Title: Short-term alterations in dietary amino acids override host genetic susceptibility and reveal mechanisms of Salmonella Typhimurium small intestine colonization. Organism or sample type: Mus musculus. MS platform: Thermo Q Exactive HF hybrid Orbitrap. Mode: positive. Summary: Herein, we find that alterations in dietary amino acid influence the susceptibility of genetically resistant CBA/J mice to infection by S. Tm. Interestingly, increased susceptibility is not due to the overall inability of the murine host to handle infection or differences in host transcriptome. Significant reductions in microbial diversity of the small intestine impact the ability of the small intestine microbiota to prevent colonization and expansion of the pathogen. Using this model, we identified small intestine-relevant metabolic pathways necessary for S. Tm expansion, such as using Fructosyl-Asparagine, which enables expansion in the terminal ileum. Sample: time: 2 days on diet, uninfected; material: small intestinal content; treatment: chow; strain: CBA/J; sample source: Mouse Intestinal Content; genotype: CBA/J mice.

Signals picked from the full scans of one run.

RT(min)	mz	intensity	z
1.30	179.1067	5.1e5	-
1.30	316.1754	5.0e5	-
1.30	482.4051	4.6e5	-
1.30	173.1173	4.6e5	-
1.31	360.3106	3.3e6	1
1.31	404.2067	3.0e6	1
1.31	332.2793	2.9e6	1
1.31	392.2277	2.5e6	1
1.31	380.2277	2.4e6	-
1.31	97.0650	2.3e6	-
1.31	228.1959	2.0e6	1
1.31	95.0858	1.7e6	-
1.31	295.2268	1.5e6	-
1.31	356.2794	1.2e6	1
1.31	448.2540	1.2e6	-
1.31	348.2016	1.1e6	-
1.31	137.0962	7.9e5	-
1.31	293.2110	7.7e5	-
1.31	454.2645	7.5e5	-
1.31	422.2383	7.2e5	-
1.31	374.2172	7.0e5	-
1.31	404.2277	7.0e5	-
1.31	101.0598	6.8e5	-
1.31	243.2108	6.5e5	-
1.31	167.1067	5.9e5	-
1.31	313.2372	5.9e5	-
1.31	158.1540	5.2e5	-
1.31	179.1431	5.1e5	-
1.31	118.0650	4.9e5	-
1.31	157.0860	4.8e5	-
1.31	125.0961	4.7e5	-
1.31	155.1179	8.1e5	-
1.31	271.1539	6.1e5	-
1.31	197.1537	5.4e5	-
1.31	438.3788	5.1e5	-
1.31	121.1011	6.8e5	-
1.31	323.0583	6.4e5	-
1.31	332.2066	5.8e5	-
1.31	171.1016	5.5e5	-
1.32	376.2328	1.3e6	-
1.32	364.2327	1.2e6	1
1.32	155.1067	1.1e6	-
1.32	593.2758	7.3e5	-
1.32	272.1492	4.9e5	-
1.32	290.1961	4.8e5	-
1.32	244.1544	4.7e5	-
1.32	274.1648	1.2e6	1
1.32	320.2067	8.2e5	-
1.32	141.0911	5.9e5	-
1.32	340.0849	5.7e5	-
1.32	213.1122	5.6e5	-
1.32	320.1703	5.6e5	-
1.33	438.2696	5.7e5	-
1.33	346.1859	4.6e5	-
1.33	450.2696	1.0e6	-
1.34	368.0434	9.7e5	1
1.34	246.1700	6.0e5	-
1.34	181.1224	5.3e5	-
1.34	394.2071	4.8e5	-
1.34	277.2162	4.7e5	-
1.34	535.2704	1.9e6	1
1.34	211.1329	9.4e5	1
1.35	227.2006	1.0e6	1
1.35	260.1493	9.8e5	1
1.35	253.2162	9.7e5	-
1.35	349.2735	9.6e5	-
1.35	232.1332	4.8e5	-
1.35	109.0647	4.7e5	-
1.36	271.2267	8.1e5	1
1.36	352.1965	5.8e5	-
1.36	197.1173	4.6e5	-
1.37	563.2653	1.1e6	1
1.37	255.1227	6.7e5	-
1.37	289.2372	5.9e5	1
1.37	585.2708	4.7e5	1
1.38	123.0804	2.5e6	1
1.38	267.1591	4.7e5	-
1.38	139.0754	5.0e5	-
1.38	169.0860	1.9e6	-
1.38	215.1279	5.9e5	-
1.38	133.0860	4.7e5	-
1.39	171.1493	2.9e6	-
1.39	115.0753	1.0e6	-
1.39	138.0550	7.7e5	-
1.39	292.1754	6.7e5	-
1.39	252.2169	5.9e5	-
1.39	204.1232	5.2e5	-
1.39	593.3334	3.4e6	1
1.39	278.1598	2.7e6	1
1.39	151.0966	1.1e6	-
1.40	460.2442	8.2e5	1
1.40	324.2016	7.5e5	-
1.40	290.1598	3.8e6	1
1.40	355.2453	5.5e5	1
1.41	336.2015	2.5e6	1
1.41	331.2478	1.2e6	1
1.41	245.2112	7.4e5	-
1.41	165.0911	4.6e5	-
1.41	326.2536	4.6e5	-
1.41	338.3416	1.4e6	1
1.41	262.1649	1.2e6	-
1.41	199.1694	1.0e6	1
1.41	227.1278	9.3e5	1
1.41	348.2744	8.7e5	-
1.41	230.1752	8.0e5	-
1.41	218.1388	5.7e5	-
1.41	212.1646	8.6e5	-
1.41	245.1384	5.0e5	-
1.42	92.0372	8.1e5	-
1.42	309.2271	1.2e6	1
1.42	235.1693	6.0e5	1
1.43	183.1017	1.9e6	-
1.45	198.1490	7.1e5	1
1.45	545.3334	5.5e5	1
1.45	216.1595	4.7e5	-
1.45	361.3139	9.7e5	1
1.45	411.1914	8.8e5	-
1.46	946.5281	5.8e5	1
1.48	372.3472	2.0e6	1
1.48	400.3785	1.5e6	1
1.48	496.3631	6.7e5	1
1.48	563.2897	5.8e5	1
1.49	394.2259	5.3e5	1
1.49	217.1799	7.2e5	-
1.50	214.2530	9.5e5	1
1.50	379.1685	4.6e5	1
1.51	181.0261	5.8e5	-
1.51	356.3520	7.9e5	-
1.51	245.1384	5.7e5	-
1.52	237.1697	1.2e6	1
1.52	264.0537	4.7e5	-
1.52	193.1436	7.2e5	-
1.52	315.1088	6.5e5	-
1.53	362.2534	1.4e6	-
1.53	234.1337	5.2e5	-
1.53	309.2059	1.4e6	-
1.53	293.2110	5.6e5	-
1.53	532.3303	5.5e5	1
1.53	91.0546	5.3e5	-
1.53	299.1601	5.2e5	-
1.54	562.3409	2.7e6	1
1.54	436.3785	2.3e6	1
1.54	522.3557	1.6e6	1
1.54	475.1236	8.7e5	1
1.54	546.3461	8.5e5	1
1.54	578.3771	8.1e5	-
1.54	494.3475	7.6e5	-
1.54	458.3477	6.1e5	-
1.54	598.4321	6.0e5	-
1.54	251.1642	5.2e5	-
1.54	499.3823	4.9e5	-
1.54	442.3528	4.6e5	-
1.54	478.2929	3.3e6	1
1.54	456.3319	2.2e6	1
1.54	594.4002	1.7e6	-
1.54	86.8241	1.5e6	-
1.54	568.3402	1.4e6	-
1.54	575.3360	1.4e6	1
1.54	593.3338	1.2e6	-
1.54	484.3634	1.2e6	1
1.54	482.3476	1.2e6	1
1.54	530.3146	1.1e6	-
1.54	291.1954	9.0e5	-
1.54	344.2799	7.9e5	-
1.54	355.2629	6.5e5	-
1.54	412.3059	6.1e5	-
1.54	416.2278	4.9e5	-
1.55	459.1285	3.8e6	1
1.55	596.4158	2.7e6	1
1.55	262.2377	1.2e6	-
1.55	377.2090	6.5e5	-
1.55	375.3293	6.1e5	-
1.55	528.1924	5.8e5	-
1.55	306.2792	5.5e5	-
1.55	285.2061	5.3e5	-
1.55	223.1541	5.1e5	-
1.55	542.3243	4.6e5	-
1.55	548.3253	3.3e6	1
1.55	86.8232	2.8e6	-
1.55	290.2689	2.7e6	1
1.55	111.0916	1.9e6	-
1.55	498.3789	1.4e6	-
1.55	508.3636	1.4e6	1
1.55	430.3164	1.1e6	1
1.55	189.1486	1.1e6	-
1.55	114.0913	6.5e5	-
1.55	327.2163	5.1e5	-
1.55	577.3735	2.3e6	-
1.55	171.1380	1.7e6	1
1.55	518.3242	1.4e6	-
1.55	346.2923	1.0e6	-
1.55	489.1393	8.9e5	1
1.55	466.3165	8.7e5	-
1.55	345.6649	8.0e5	-
1.55	348.9432	7.7e5	-
1.55	234.2064	7.4e5	-
1.55	373.2737	5.8e5	-
1.55	428.3007	5.5e5	1
1.55	170.1176	5.4e5	-
1.55	209.1385	5.4e5	-
1.55	494.3241	5.3e5	-
1.55	87.0740	5.2e5	-
1.55	569.3432	4.7e5	-
1.55	290.1135	4.6e5	-
1.56	480.2779	1.5e6	1
1.56	529.2943	1.3e6	1
1.56	546.3095	1.0e6	-
1.56	470.3840	9.1e5	1
1.56	358.3678	7.1e5	-
1.56	595.4036	5.6e5	-
1.56	116.0706	5.5e5	-
1.56	476.2772	4.9e5	-
1.56	311.2216	4.8e5	-
1.56	591.3178	1.2e6	1
1.56	454.3528	8.1e5	-
1.56	648.3741	6.2e5	-
1.56	310.1649	5.0e5	-
1.57	454.2927	8.2e5	-
1.57	480.3322	4.9e5	-
1.57	418.3317	8.8e5	1
1.57	537.3285	6.7e5	-
1.57	578.3359	4.9e5	1
1.58	513.2996	2.1e6	1
1.58	570.3461	6.9e5	-
1.58	588.3762	4.7e5	-
1.58	516.2999	2.7e6	1
1.58	155.1544	7.5e5	-
1.58	594.3373	4.7e5	-
1.59	100.0759	3.4e6	-
1.59	536.3254	2.1e6	-
1.59	573.3570	5.1e5	1
1.59	587.3727	1.4e6	-
1.59	997.5856	8.4e5	1
1.59	74.0964	1.9e6	-
1.60	397.1793	1.1e6	1
1.60	556.3303	5.5e5	1
1.60	466.2790	5.2e5	-
1.60	502.3000	1.5e6	-
1.61	999.6010	2.2e6	1
1.61	502.3106	1.3e6	-
1.62	580.3516	3.0e6	-
1.62	995.5694	6.7e5	-
1.63	581.3550	9.7e5	1
1.64	522.2862	6.6e5	1
1.65	514.2836	3.6e6	1
1.65	533.3162	8.9e5	-
1.66	247.1081	3.5e6	-
1.68	533.3057	7.3e5	-
1.68	559.3412	4.7e5	1
1.72	503.3148	1.2e6	1
1.75	459.1285	8.6e5	1
1.77	74.0964	3.2e6	-
1.77	130.1591	1.2e6	-
1.78	347.2834	7.2e5	1
1.78	325.1504	6.4e5	1
1.79	130.1591	2.1e6	-
1.79	577.3734	1.5e6	1
1.79	594.3999	9.6e5	-
1.79	262.2377	4.7e5	1
1.80	74.0964	3.4e6	-
1.81	74.0964	3.4e6	-
1.81	86.8232	1.7e6	-
1.81	598.4312	1.1e6	1
1.81	86.8240	8.0e5	-
1.81	346.2922	6.7e5	-
1.81	484.3632	6.0e5	-
1.82	100.0758	7.4e5	-
1.82	345.6648	4.6e5	-
1.82	130.1591	3.5e6	1
1.82	179.1196	4.8e5	-
1.83	97.0398	1.9e6	-
1.83	534.3458	1.5e6	1
1.83	436.3783	7.6e5	1
1.83	267.1338	5.1e5	-
1.84	508.3633	8.3e5	1
1.84	74.0964	2.8e6	-
1.84	456.3318	1.8e6	-
1.84	155.1542	7.7e5	-
1.85	234.1488	3.5e6	1
1.85	466.3163	1.0e6	1
1.85	100.0758	9.7e5	-
1.85	347.3116	7.4e5	-
1.85	248.1142	2.5e6	1
1.85	430.3162	1.3e6	1
1.85	208.0605	1.2e6	1
1.85	548.3252	6.8e5	-
1.85	457.3351	4.9e5	-
1.86	396.1713	1.0e6	-
1.86	746.4044	4.9e5	1
1.86	482.3475	2.2e6	1
1.86	492.2024	2.1e6	-
1.86	234.2064	1.5e6	1
1.86	711.4213	6.5e5	1
1.87	246.1017	3.5e6	-
1.87	515.1907	2.5e6	1
1.87	155.1543	1.5e6	1
1.87	292.1657	1.4e6	-
1.87	376.1865	9.6e5	1
1.87	643.2795	9.0e5	1
1.87	230.1008	7.7e5	-
1.87	228.0911	4.6e5	-
1.87	297.1444	1.0e6	1
1.88	291.1453	1.3e6	1
1.88	269.0898	1.4e6	1
1.89	428.3006	7.8e5	-
1.90	168.0768	5.9e5	1
1.90	310.1648	5.0e5	1
1.91	74.0964	3.2e6	-
1.91	300.2017	9.3e5	1
1.92	505.2656	5.2e5	1
1.93	239.1490	2.0e6	-
1.93	344.2278	6.1e5	-
1.93	256.1754	8.5e5	-
1.94	196.1262	6.2e5	-
1.95	212.1493	5.5e5	1
1.96	593.3336	5.9e5	-
1.97	480.3320	1.3e6	1
1.97	516.3390	6.9e5	1
1.98	493.2633	9.6e5	1
2.00	151.0966	2.0e6	-
2.01	362.1743	2.3e6	-
2.01	575.3360	5.4e5	1
2.01	168.1231	6.9e5	1
2.04	248.1030	8.7e5	1
2.05	79.0215	1.7e6	-
2.05	400.2694	5.4e5	-
2.06	529.2942	9.9e5	1
2.06	456.1688	7.0e5	1
2.06	591.3176	8.7e5	-
2.06	568.3399	6.8e5	1
2.12	534.3095	2.9e6	1
2.12	623.2823	1.1e6	1
2.12	516.2997	2.1e6	-
2.12	536.3253	1.4e6	1
2.12	648.3740	4.6e5	1
2.12	74.0964	3.2e6	-
2.12	418.3315	5.7e5	-
2.13	342.2023	2.2e6	-
2.13	297.1445	1.1e6	1
2.13	517.3023	4.8e5	-
2.14	498.2884	2.9e6	1
2.14	522.3556	2.4e6	-
2.15	192.0689	4.9e5	-
2.16	122.0964	1.1e6	-
2.17	524.3711	2.2e6	-
2.17	513.2995	1.3e6	-
2.18	413.1741	5.9e5	1
2.19	116.0706	7.0e5	-
2.19	523.3591	6.8e5	-
2.19	147.0441	2.7e6	1
2.19	222.0762	1.6e6	1
2.19	305.1607	4.6e5	1
2.20	316.1867	9.3e5	1
2.20	525.3745	6.9e5	-
2.20	539.3229	4.9e5	1
2.21	518.3243	8.9e5	-
2.22	521.3432	2.6e6	-
2.22	220.1180	7.8e5	1
2.24	184.0605	5.0e5	-
2.24	417.1179	1.7e6	-
2.24	402.2849	1.1e6	1
2.25	102.1278	9.2e5	-
2.25	570.3459	4.6e5	-
2.26	259.0747	6.4e5	1
2.26	222.0873	5.4e5	1
2.26	184.0605	5.2e5	-
2.27	478.2927	1.3e6	-
2.29	392.2541	2.9e6	1
2.29	102.1278	1.0e6	-
2.30	216.1020	1.5e6	1
2.32	74.0964	2.7e6	-
2.32	587.3723	1.0e6	-
2.32	248.0917	4.6e5	1
2.32	522.2860	7.4e5	-
2.33	376.1865	5.1e5	-
2.33	139.0502	2.2e6	-
2.35	502.3101	1.5e6	-
2.35	328.1865	1.3e6	-
2.35	516.2797	6.2e5	-
2.35	227.1025	5.4e5	-
2.36	92.0372	7.6e5	-
2.36	338.1707	7.3e5	1
2.37	158.1176	5.5e5	-
2.38	525.3069	1.1e6	-
2.38	503.3034	5.2e5	-
2.38	324.1552	5.0e5	1
2.39	102.1278	7.1e5	-
2.40	410.1809	1.9e6	1
2.40	638.3466	1.2e6	-
2.40	561.3368	4.8e5	-
2.40	519.3263	2.5e6	-
2.40	996.5722	6.4e5	-
2.40	301.1181	6.7e5	-
2.40	454.2926	4.7e5	1
2.41	74.0964	2.6e6	-
2.41	409.1728	6.9e5	-
2.41	515.2868	2.2e6	-
2.41	121.0396	1.1e6	-
2.41	198.0873	5.3e5	-
2.41	498.2683	5.3e5	-
